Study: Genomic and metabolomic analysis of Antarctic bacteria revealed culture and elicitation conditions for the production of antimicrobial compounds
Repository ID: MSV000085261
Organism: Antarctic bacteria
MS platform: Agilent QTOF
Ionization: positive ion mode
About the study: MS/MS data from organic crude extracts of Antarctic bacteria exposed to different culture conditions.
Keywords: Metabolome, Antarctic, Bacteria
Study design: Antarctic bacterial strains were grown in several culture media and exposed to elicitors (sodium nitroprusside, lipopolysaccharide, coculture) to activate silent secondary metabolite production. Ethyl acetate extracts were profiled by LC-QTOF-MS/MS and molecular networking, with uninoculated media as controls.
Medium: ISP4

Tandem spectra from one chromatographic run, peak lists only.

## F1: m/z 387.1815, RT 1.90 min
51.0191; 7
65.0310; 3
77.0298; 37
78.0344; 5
79.0460; 37
80.0482; 3
91.0443; 4
103.0428; 22
105.0579; 100
106.0608; 11

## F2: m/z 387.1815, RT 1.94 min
51.0167; 4
55.0468; 2
65.0317; 3
77.0298; 48
78.0320; 5
79.0449; 50
91.0429; 7
92.0458; 3
93.0582; 3
103.0419; 22
105.0581; 100
106.0609; 4

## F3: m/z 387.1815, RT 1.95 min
53.0325; 3
55.0469; 3
77.0303; 51
78.0339; 3
79.0458; 53
91.0428; 13
92.0424; 3
93.0574; 5
103.0426; 19
104.0440; 2
105.0586; 100
106.0621; 5
171.0792; 2

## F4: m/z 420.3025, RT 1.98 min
105.0456; 10
143.0418; 31
177.0468; 19
193.0660; 15
194.0706; 10
204.0564; 64
205.0626; 24
207.0732; 15
208.0750; 74
209.0777; 23
219.0655; 15
220.0707; 23
221.0808; 100
222.0872; 23

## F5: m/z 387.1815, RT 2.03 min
51.0162; 5
53.0304; 4
65.0276; 2
77.0294; 61
78.0338; 3
79.0450; 54
80.0475; 5
91.0429; 8
103.0415; 30
104.0482; 9
105.0572; 100
106.0612; 7

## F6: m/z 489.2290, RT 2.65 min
77.0293; 14
79.0451; 14
91.0436; 9
93.0588; 3
103.0434; 8
105.0585; 100
106.0607; 8
119.0351; 10

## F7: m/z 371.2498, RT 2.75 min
156.0790; 3
157.0882; 14
158.0943; 5
172.1079; 2
182.0941; 6
183.0990; 3
184.1118; 9
185.1180; 5
324.1576; 3
325.1708; 7
338.1772; 3
339.1855; 100
340.1887; 31
341.1907; 4
